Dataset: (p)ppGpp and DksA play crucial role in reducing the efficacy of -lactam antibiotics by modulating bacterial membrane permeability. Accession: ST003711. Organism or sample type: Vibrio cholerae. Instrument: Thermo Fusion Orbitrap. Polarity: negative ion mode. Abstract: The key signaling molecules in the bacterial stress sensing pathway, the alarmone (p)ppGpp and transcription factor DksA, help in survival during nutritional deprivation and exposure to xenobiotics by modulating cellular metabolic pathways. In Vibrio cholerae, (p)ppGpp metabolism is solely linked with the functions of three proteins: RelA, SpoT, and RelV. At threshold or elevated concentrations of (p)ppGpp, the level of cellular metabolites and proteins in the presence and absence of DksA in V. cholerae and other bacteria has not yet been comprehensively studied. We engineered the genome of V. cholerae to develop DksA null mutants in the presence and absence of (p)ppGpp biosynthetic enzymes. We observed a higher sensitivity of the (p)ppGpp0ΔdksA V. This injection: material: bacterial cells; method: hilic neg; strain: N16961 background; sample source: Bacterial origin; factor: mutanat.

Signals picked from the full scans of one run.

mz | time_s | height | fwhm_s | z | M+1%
396.8578 | 853 | 5.0e3 | 98 | - | -
434.8647 | 855 | 5.2e3 | 75 | - | -
128.0352 | 857 | 1.6e4 | 753 | - | -
280.8876 | 857 | 8.1e3 | 179 | - | -
107.0249 | 857 | 5.5e3 | 255 | - | -
127.0011 | 858 | 3.7e4 | 40 | - | -
101.0242 | 862 | 4.6e4 | 12 | - | -
129.0556 | 862 | 3.7e4 | 33 | - | -
83.0249 | 867 | 3.2e4 | 666 | - | -
372.8312 | 867 | 5.2e3 | 82 | - | -
482.7612 | 867 | 5.0e3 | 36 | - | -
101.0242 | 872 | 4.9e4 | 10 | - | -
108.0204 | 877 | 5.2e3 | 281 | - | -
167.0712 | 877 | 5.2e3 | 19 | - | -
326.1109 | 877 | 5.0e3 | 16 | - | -
174.9924 | 879 | 3.6e4 | 230 | - | -
173.1182 | 879 | 6.9e3 | 222 | - | -
127.0011 | 884 | 3.7e4 | 22 | - | -
460.7973 | 884 | 6.2e3 | 24 | - | -
492.8555 | 884 | 5.6e3 | 105 | - | -
286.8901 | 886 | 2.2e4 | 636 | - | -
136.9225 | 886 | 6.0e3 | 82 | - | -
130.9571 | 886 | 5.6e3 | 104 | - | -
213.1860 | 886 | 5.2e3 | 37 | - | -
155.0461 | 888 | 4.9e3 | 213 | - | -
116.9723 | 889 | 5.4e4 | 15 | - | -
98.9667 | 889 | 4.9e4 | 24 | - | -
506.8055 | 893 | 6.9e3 | 81 | - | -
604.7827 | 893 | 5.7e3 | 24 | - | -
220.9960 | 893 | 5.1e3 | 19 | - | -
75.0086 | 894 | 4.1e4 | 193 | - | -
192.9586 | 894 | 1.5e4 | 410 | - | -
159.1025 | 894 | 8.7e3 | 399 | - | -
129.0556 | 896 | 3.6e4 | 30 | - | -
420.7214 | 896 | 5.3e3 | 133 | - | -
296.9189 | 896 | 5.2e3 | 119 | - | -
98.9667 | 898 | 4.6e4 | 7 | - | -
115.0399 | 898 | 3.6e4 | 63 | - | -
101.0242 | 901 | 4.7e4 | 10 | - | -
566.7878 | 903 | 7.1e3 | 264 | - | -
624.7465 | 903 | 5.4e3 | 37 | - | -
330.8981 | 907 | 5.3e3 | 103 | - | -
98.9667 | 908 | 5.0e4 | 14 | - | -
157.0869 | 908 | 3.5e4 | 513 | - | -
386.8649 | 908 | 9.6e3 | 488 | - | -
532.8419 | 908 | 5.3e3 | 31 | - | -
116.9723 | 910 | 5.0e4 | 28 | - | -
180.8399 | 910 | 7.0e3 | 45 | - | -
184.9943 | 910 | 5.8e3 | 126 | - | -
322.7441 | 912 | 5.1e3 | 112 | - | -
132.0201 | 912 | 4.9e3 | 52 | - | -
101.0242 | 914 | 4.7e4 | 7 | - | -
123.0198 | 915 | 5.5e3 | 100 | - | -
141.0555 | 917 | 5.4e3 | 175 | - | -
202.9874 | 919 | 1.5e4 | 433 | - | -
170.9021 | 919 | 5.7e3 | 125 | - | -
267.1968 | 919 | 5.3e3 | 38 | - | -
299.0066 | 921 | 5.3e3 | 69 | - | -
140.0351 | 921 | 5.1e3 | 285 | - | -
127.0011 | 924 | 3.4e4 | 32 | - | -
98.9667 | 926 | 5.1e4 | 16 | - | -
101.0242 | 928 | 4.6e4 | 12 | - | -
506.8887 | 928 | 7.5e3 | 208 | - | -
116.9723 | 930 | 5.4e4 | 16 | - | -
180.8399 | 930 | 6.7e3 | 39 | - | -
88.0038 | 930 | 6.6e3 | 105 | - | -
330.8798 | 930 | 5.9e3 | 145 | - | -
476.8627 | 930 | 4.9e3 | 91 | - | -
670.8378 | 931 | 6.8e3 | 93 | - | -
129.0556 | 933 | 3.7e4 | 39 | - | -
98.9667 | 935 | 4.9e4 | 16 | - | -
101.0242 | 935 | 4.8e4 | 7 | - | -
291.0275 | 935 | 8.2e3 | 51 | - | -
120.9276 | 937 | 4.9e3 | 141 | - | -
108.9018 | 938 | 5.5e4 | 76 | - | -
299.0026 | 938 | 5.9e3 | 91 | - | -
127.0399 | 942 | 5.7e3 | 97 | - | -
171.0661 | 943 | 6.9e3 | 81 | - | -
172.1059 | 947 | 6.6e3 | 58 | - | -
98.9667 | 949 | 5.6e4 | 12 | - | -
392.8803 | 949 | 3.0e4 | 670 | - | -
272.9697 | 949 | 5.2e3 | 105 | - | -
91.0035 | 951 | 1.2e4 | 235 | - | -
142.0508 | 951 | 8.4e3 | 115 | - | -
223.0201 | 951 | 5.2e3 | 178 | - | -
213.1860 | 952 | 4.9e3 | 79 | - | -
174.9924 | 954 | 3.8e4 | 157 | - | -
100.0038 | 954 | 9.0e3 | 175 | - | -
129.0192 | 956 | 5.2e3 | 318 | - | -
240.7983 | 956 | 5.1e3 | 65 | - | -
139.0511 | 956 | 5.0e3 | 30 | - | -
169.0869 | 958 | 5.6e3 | 42 | - | -
518.8740 | 958 | 5.1e3 | 23 | - | -
588.8346 | 959 | 9.2e3 | 157 | - | -
177.0920 | 961 | 6.1e3 | 53 | - | -
566.7695 | 963 | 5.6e3 | 147 | - | -
101.0242 | 965 | 5.1e4 | 21 | - | -
185.0819 | 965 | 9.7e3 | 122 | - | -
362.8200 | 965 | 7.9e3 | 65 | - | -
336.9712 | 965 | 6.1e3 | 53 | - | -
134.0471 | 966 | 3.9e4 | 129 | - | -
155.0712 | 966 | 6.0e3 | 206 | - | -
346.9283 | 968 | 4.9e3 | 117 | - | -
98.9667 | 970 | 4.9e4 | 21 | - | -
115.0399 | 970 | 3.7e4 | 42 | - | -
622.7498 | 970 | 5.1e3 | 44 | - | -
686.8116 | 972 | 5.3e3 | 207 | - | -
183.1026 | 975 | 5.5e3 | 601 | - | -
534.8481 | 975 | 5.4e3 | 89 | - | -
129.0556 | 977 | 4.0e4 | 23 | - | -
180.0877 | 979 | 6.6e3 | 263 | - | -
127.0011 | 980 | 3.5e4 | 65 | - | -
98.9667 | 984 | 4.4e4 | 7 | - | -
101.0242 | 986 | 4.8e4 | 12 | - | -
134.0471 | 986 | 3.8e4 | 44 | - | -
131.0348 | 986 | 6.9e3 | 282 | - | -
116.9723 | 987 | 5.2e4 | 56 | - | -
115.0399 | 987 | 3.7e4 | 28 | - | -
114.0559 | 989 | 5.1e3 | 82 | - | -
388.9130 | 991 | 6.1e3 | 84 | - | -
98.9667 | 993 | 5.3e4 | 30 | - | -
296.9188 | 996 | 5.7e3 | 116 | - | -
220.1469 | 998 | 1.8e4 | 65 | 1 | 19
113.0606 | 998 | 6.1e3 | 14 | - | -
98.0246 | 1000 | 2.9e4 | 270 | - | -
153.0304 | 1000 | 5.5e3 | 54 | - | -
144.0664 | 1000 | 5.4e3 | 300 | - | -
101.0242 | 1001 | 4.6e4 | 23 | - | -
116.9723 | 1003 | 5.1e4 | 9 | - | -
450.8964 | 1003 | 5.1e3 | 44 | - | -
127.0011 | 1007 | 3.3e4 | 11 | - | -
238.8011 | 1007 | 4.9e3 | 70 | - | -
108.9018 | 1008 | 4.9e4 | 51 | - | -
98.0246 | 1008 | 2.8e4 | 11 | - | -
87.0198 | 1008 | 7.3e3 | 170 | - | -
241.1810 | 1008 | 6.8e3 | 171 | - | -
120.9276 | 1008 | 5.0e3 | 163 | - | -
151.0511 | 1008 | 4.9e3 | 64 | - | -
151.0399 | 1012 | 6.0e3 | 154 | - | -
127.0011 | 1014 | 3.4e4 | 19 | - | -
158.0821 | 1014 | 6.1e3 | 110 | - | -
129.0555 | 1015 | 3.4e4 | 11 | - | -
179.0381 | 1015 | 2.2e4 | 130 | - | -
121.0296 | 1017 | 5.0e4 | 14 | - | -
114.0195 | 1017 | 1.4e4 | 247 | - | -
103.0035 | 1017 | 4.9e3 | 52 | - | -
201.0255 | 1019 | 5.4e4 | 332 | - | -
203.0231 | 1021 | 9.7e3 | 392 | - | -
164.0208 | 1021 | 5.9e3 | 92 | - | -
98.9667 | 1024 | 5.2e4 | 14 | - | -
116.9723 | 1026 | 5.4e4 | 96 | - | -
223.0824 | 1026 | 6.4e3 | 191 | - | -
662.7673 | 1026 | 6.1e3 | 231 | - | -
157.0869 | 1028 | 3.5e4 | 201 | - | -
492.8555 | 1028 | 5.2e3 | 117 | - | -
202.0263 | 1031 | 8.0e3 | 185 | - | -
269.2488 | 1031 | 5.6e3 | 63 | - | -
426.8006 | 1031 | 5.0e3 | 45 | - | -
101.0242 | 1033 | 5.6e4 | 33 | - | -
354.8202 | 1033 | 5.0e3 | 16 | - | -
127.0011 | 1035 | 3.1e4 | 7 | - | -
102.0195 | 1035 | 1.1e4 | 438 | - | -
98.9667 | 1036 | 5.4e4 | 33 | - | -
194.9556 | 1038 | 6.1e3 | 84 | - | -
185.1546 | 1038 | 5.0e3 | 66 | - | -
105.0192 | 1040 | 3.1e4 | 380 | - | -
205.1598 | 1040 | 5.5e3 | 66 | - | -
375.2485 | 1040 | 5.2e3 | 84 | - | -
134.0471 | 1041 | 3.7e4 | 24 | - | -
127.0011 | 1041 | 3.4e4 | 28 | - | -
221.0667 | 1041 | 5.1e3 | 51 | - | -
143.0712 | 1043 | 3.6e4 | 142 | - | -
129.0555 | 1043 | 3.6e4 | 21 | - | -
384.8672 | 1043 | 1.6e4 | 620 | - | -
108.9018 | 1045 | 5.4e4 | 116 | - | -
306.8535 | 1045 | 5.2e3 | 171 | - | -
129.0192 | 1045 | 5.2e3 | 35 | - | -
134.9444 | 1047 | 6.8e3 | 47 | - | -
157.9941 | 1048 | 5.4e4 | 101 | - | -
171.1026 | 1048 | 3.8e4 | 641 | - | -
101.0242 | 1050 | 4.4e4 | 7 | - | -
299.0066 | 1050 | 5.5e3 | 99 | - | -
254.9680 | 1055 | 2.0e4 | 759 | - | -
137.0355 | 1057 | 1.3e4 | 585 | - | -
360.8227 | 1057 | 9.8e3 | 203 | - | -
75.0086 | 1059 | 4.7e4 | 227 | - | -
288.8875 | 1059 | 1.0e4 | 392 | - | -
128.9594 | 1059 | 5.5e3 | 168 | - | -
178.0621 | 1059 | 5.1e3 | 35 | - | -
129.0556 | 1060 | 3.7e4 | 10 | - | -
187.0098 | 1060 | 6.1e3 | 254 | - | -
254.8907 | 1060 | 5.1e3 | 38 | - | -
74.0245 | 1062 | 1.2e4 | 429 | - | -
360.9325 | 1062 | 5.4e3 | 210 | - | -
141.0919 | 1062 | 5.0e3 | 140 | - | -
101.0242 | 1066 | 4.5e4 | 16 | - | -
127.0011 | 1068 | 3.5e4 | 30 | - | -
136.9414 | 1069 | 5.1e3 | 77 | - | -
98.9667 | 1071 | 4.7e4 | 11 | - | -
115.0399 | 1073 | 3.9e4 | 101 | - | -
98.0246 | 1073 | 2.8e4 | 30 | - | -
314.9803 | 1073 | 1.2e4 | 403 | - | -
290.9358 | 1073 | 5.0e3 | 445 | - | -
85.0041 | 1075 | 7.3e3 | 18 | - | -
129.0556 | 1076 | 3.3e4 | 16 | - | -
199.1340 | 1076 | 1.1e4 | 222 | - | -
176.9810 | 1076 | 5.9e3 | 213 | - | -
112.0232 | 1076 | 5.7e3 | 196 | - | -
72.9929 | 1078 | 1.4e4 | 180 | - | -
213.1496 | 1083 | 6.3e3 | 28 | - | -
129.0556 | 1087 | 3.6e4 | 17 | 1 | 13
312.9327 | 1087 | 6.8e3 | 317 | - | -
98.9667 | 1090 | 4.9e4 | 31 | - | -
468.8679 | 1090 | 5.9e3 | 98 | - | -
236.9713 | 1090 | 5.0e3 | 205 | - | -
212.8741 | 1090 | 4.9e3 | 44 | - | -
85.0293 | 1094 | 5.4e3 | 148 | - | -
191.1077 | 1094 | 5.3e3 | 178 | - | -
158.0902 | 1096 | 4.9e3 | 255 | - | -
101.0242 | 1098 | 4.3e4 | 12 | - | -
220.1469 | 1099 | 2.0e4 | 113 | - | -
420.8967 | 1099 | 5.3e3 | 35 | - | -
158.0821 | 1101 | 5.3e3 | 66 | - | -
412.9574 | 1103 | 8.3e3 | 94 | - | -
410.9100 | 1103 | 5.5e3 | 263 | - | -
115.0399 | 1106 | 3.7e4 | 24 | - | -
264.9609 | 1106 | 1.8e4 | 326 | - | -
157.0512 | 1106 | 4.9e3 | 63 | - | -
143.0712 | 1108 | 3.6e4 | 30 | - | -
123.0086 | 1108 | 5.3e3 | 37 | - | -
116.9723 | 1110 | 5.0e4 | 16 | - | -
103.0399 | 1110 | 8.0e3 | 493 | - | -
130.0508 | 1111 | 7.3e3 | 120 | - | -
396.8578 | 1111 | 5.2e3 | 63 | - | -
143.0712 | 1113 | 3.2e4 | 14 | - | -
352.9451 | 1113 | 1.1e4 | 238 | - | -
123.0279 | 1115 | 6.2e3 | 117 | - | -
112.0402 | 1115 | 5.6e3 | 73 | - | -
98.9667 | 1116 | 4.7e4 | 14 | - | -
101.0242 | 1118 | 4.7e4 | 10 | - | -
127.0763 | 1118 | 5.6e3 | 200 | - | -
127.0011 | 1120 | 3.4e4 | 27 | - | -
116.9723 | 1122 | 5.1e4 | 21 | - | -
131.0712 | 1122 | 1.2e4 | 718 | - | -
408.9116 | 1123 | 1.4e4 | 566 | - | -
492.8555 | 1123 | 5.6e3 | 64 | - | -
134.0471 | 1125 | 3.5e4 | 19 | - | -
328.9007 | 1125 | 1.0e4 | 205 | - | -
129.0556 | 1127 | 3.7e4 | 31 | - | -
151.0610 | 1127 | 8.7e3 | 433 | - | -
646.7935 | 1127 | 7.1e3 | 34 | - | -
143.0712 | 1129 | 3.3e4 | 12 | - | -
121.0391 | 1129 | 6.3e3 | 161 | - | -
312.9269 | 1130 | 5.3e3 | 75 | - | -
211.1340 | 1134 | 5.2e3 | 47 | - | -
129.0555 | 1136 | 3.4e4 | 9 | - | -
127.0011 | 1136 | 3.3e4 | 30 | - | -
124.0402 | 1136 | 1.3e4 | 482 | - | -
145.0869 | 1136 | 1.1e4 | 334 | - | -
187.0975 | 1137 | 7.0e3 | 110 | - | -
110.0246 | 1141 | 7.9e3 | 139 | - | -
98.9667 | 1143 | 4.9e4 | 34 | - | -
310.9345 | 1143 | 2.6e4 | 599 | - | -
87.0086 | 1143 | 1.7e4 | 576 | - | -
490.8574 | 1143 | 1.3e4 | 589 | - | -
117.0555 | 1143 | 9.9e3 | 229 | - | -
588.7515 | 1143 | 5.4e3 | 65 | - | -
101.0242 | 1144 | 5.0e4 | 34 | - | -
116.9723 | 1144 | 4.8e4 | 21 | - | -
115.0399 | 1144 | 4.1e4 | 75 | - | -
116.0351 | 1144 | 1.5e4 | 658 | - | -
160.9113 | 1148 | 1.9e4 | 304 | - | -
173.0818 | 1148 | 5.7e3 | 60 | - | -
229.0018 | 1150 | 9.9e3 | 139 | - | -
640.7203 | 1150 | 4.9e3 | 23 | - | -
86.0245 | 1152 | 6.5e3 | 53 | - | -
148.0614 | 1155 | 7.5e3 | 537 | - | -
330.8981 | 1155 | 5.5e3 | 57 | - | -
143.0712 | 1157 | 3.7e4 | 87 | - | -
95.0249 | 1159 | 9.4e3 | 136 | - | -
143.9784 | 1159 | 5.6e3 | 339 | - | -
129.0556 | 1161 | 3.6e4 | 62 | - | -
98.0246 | 1161 | 2.8e4 | 70 | - | -
167.8775 | 1161 | 2.1e4 | 110 | - | -
362.9380 | 1161 | 1.0e4 | 69 | - | -
212.9893 | 1161 | 8.3e3 | 100 | - | -
107.0249 | 1161 | 6.5e3 | 37 | - | -
157.0515 | 1161 | 6.2e3 | 23 | - | -
180.8400 | 1162 | 8.0e3 | 63 | - | -
295.2281 | 1162 | 6.7e3 | 12 | - | -
265.1481 | 1164 | 5.0e4 | 12 | 1 | 13
157.1233 | 1164 | 2.3e4 | 16 | - | -
178.8429 | 1164 | 1.0e4 | 104 | - | -
309.1744 | 1164 | 1.0e4 | 14 | - | -
395.1302 | 1164 | 1.0e4 | 7 | - | -
353.2006 | 1164 | 8.8e3 | 11 | - | -
297.2437 | 1166 | 1.9e4 | 14 | 1 | 22
169.8771 | 1166 | 1.8e4 | 130 | - | -
167.9832 | 1166 | 1.7e4 | 259 | - | -
113.0355 | 1166 | 9.6e3 | 30 | - | -
271.2281 | 1166 | 8.3e3 | 18 | - | -
116.9723 | 1168 | 4.6e4 | 23 | - | -
83.0249 | 1168 | 3.7e4 | 73 | - | -
293.1796 | 1168 | 3.3e4 | 9 | - | -
158.9117 | 1168 | 2.9e4 | 57 | - | -
409.1459 | 1168 | 2.1e4 | 9 | - | -
423.1616 | 1168 | 1.5e4 | 7 | - | -
228.0045 | 1168 | 1.4e4 | 279 | - | -
168.9805 | 1168 | 1.1e4 | 101 | - | -
84.0089 | 1168 | 1.1e4 | 21 | - | -
155.0461 | 1168 | 5.1e3 | 27 | - | -
241.2174 | 1169 | 3.4e4 | 14 | - | -
109.0406 | 1169 | 2.3e4 | 69 | - | -
267.2332 | 1169 | 1.7e4 | 11 | - | -
125.0355 | 1169 | 1.2e4 | 39 | - | -
299.2593 | 1169 | 1.1e4 | 12 | - | -
122.0358 | 1169 | 7.5e3 | 53 | - | -
337.2057 | 1169 | 7.2e3 | 9 | - | -
269.2488 | 1171 | 5.2e4 | 11 | 1 | 24
160.9113 | 1171 | 2.6e4 | 41 | - | -
97.0405 | 1171 | 1.0e4 | 30 | - | -
120.0565 | 1171 | 7.2e3 | 32 | - | -
134.0358 | 1171 | 7.1e3 | 32 | - | -
321.2108 | 1171 | 5.7e3 | 7 | - | -
82.0296 | 1171 | 5.0e3 | 53 | - | -
235.1215 | 1173 | 8.4e3 | 12 | - | -
130.0409 | 1173 | 7.2e3 | 41 | - | -
338.8935 | 1173 | 6.6e3 | 253 | - | -
184.9943 | 1173 | 6.5e3 | 66 | - | -
136.0402 | 1173 | 6.1e3 | 241 | - | -
139.0512 | 1173 | 5.9e3 | 57 | - | -
208.9943 | 1173 | 5.2e3 | 32 | - | -
220.9710 | 1175 | 3.5e4 | 357 | - | -
234.1500 | 1175 | 3.4e4 | 11 | - | -
352.2131 | 1175 | 2.9e4 | 12 | 1 | 33
224.1657 | 1175 | 2.6e4 | 80 | 1 | 15
328.1687 | 1175 | 2.0e4 | 14 | 1 | 20
311.2958 | 1175 | 1.3e4 | 12 | - | -
244.9612 | 1175 | 9.4e3 | 151 | - | -
232.9791 | 1175 | 8.4e3 | 87 | - | -
132.0566 | 1175 | 7.2e3 | 46 | - | -
108.0201 | 1175 | 7.1e3 | 52 | - | -
512.8009 | 1175 | 4.9e3 | 25 | - | -
91.0300 | 1177 | 2.5e4 | 41 | - | -
222.9681 | 1177 | 1.6e4 | 245 | - | -
118.0409 | 1177 | 1.2e4 | 46 | - | -
337.3114 | 1177 | 1.1e4 | 12 | - | -
157.0519 | 1177 | 1.1e4 | 27 | - | -
148.0259 | 1177 | 1.0e4 | 27 | - | -
240.9164 | 1177 | 9.3e3 | 148 | - | -
171.0677 | 1177 | 9.1e3 | 20 | - | -
221.1548 | 1177 | 8.9e3 | 16 | - | -
154.9472 | 1177 | 8.0e3 | 44 | - | -
136.0515 | 1177 | 8.0e3 | 27 | - | -
167.1189 | 1177 | 5.5e3 | 18 | - | -
239.0598 | 1177 | 5.3e3 | 14 | - | -
114.9361 | 1177 | 5.2e3 | 64 | - | -
467.2442 | 1178 | 1.7e4 | 11 | 1 | 33
156.0012 | 1178 | 9.5e3 | 53 | - | -
206.1550 | 1178 | 6.9e3 | 7 | - | -
344.9313 | 1178 | 6.4e3 | 35 | - | -
367.3583 | 1178 | 5.2e3 | 12 | - | -
534.8482 | 1178 | 5.0e3 | 96 | - | -
134.8945 | 1180 | 5.7e4 | 34 | - | -
172.0628 | 1180 | 1.1e4 | 28 | - | -
404.9525 | 1180 | 8.6e3 | 11 | - | -
390.2945 | 1180 | 5.7e3 | 44 | - | -
179.0381 | 1182 | 3.6e4 | 156 | - | -
114.9801 | 1182 | 2.6e4 | 16 | - | -
123.9019 | 1182 | 2.5e4 | 35 | - | -
106.0409 | 1182 | 2.2e4 | 48 | - | -
380.8894 | 1182 | 1.3e4 | 16 | - | -
125.9001 | 1182 | 1.2e4 | 30 | - | -
406.9495 | 1182 | 1.2e4 | 16 | - | -
348.9254 | 1182 | 9.8e3 | 18 | - | -
414.3593 | 1182 | 7.9e3 | 16 | - | -
384.8834 | 1182 | 7.4e3 | 11 | - | -
414.8505 | 1182 | 6.7e3 | 37 | - | -
171.8742 | 1182 | 6.6e3 | 118 | - | -
422.9611 | 1182 | 5.3e3 | 16 | - | -
396.9020 | 1182 | 5.1e3 | 23 | - | -
378.8923 | 1182 | 5.0e3 | 25 | - | -
440.9104 | 1182 | 5.0e3 | 11 | - | -
144.0453 | 1182 | 5.0e3 | 25 | - | -
172.9578 | 1184 | 3.2e4 | 272 | - | -
194.9058 | 1184 | 6.3e3 | 27 | - | -
123.0562 | 1184 | 6.3e3 | 140 | - | -
442.9075 | 1184 | 6.0e3 | 11 | - | -
360.9440 | 1184 | 5.1e3 | 14 | - | -
448.8468 | 1185 | 1.1e4 | 73 | - | -
164.0208 | 1185 | 8.8e3 | 46 | - | -
202.9604 | 1185 | 7.3e3 | 132 | - | -
125.8990 | 1185 | 6.8e3 | 67 | - | -
189.0894 | 1185 | 6.5e3 | 39 | - | -
126.0179 | 1185 | 5.4e3 | 21 | - | -
459.3272 | 1187 | 1.6e4 | 18 | - | -
92.0252 | 1187 | 1.2e4 | 59 | - | -
378.2280 | 1187 | 9.7e3 | 78 | - | -
519.3485 | 1187 | 7.6e3 | 14 | - | -
136.9910 | 1187 | 7.3e3 | 37 | - | -
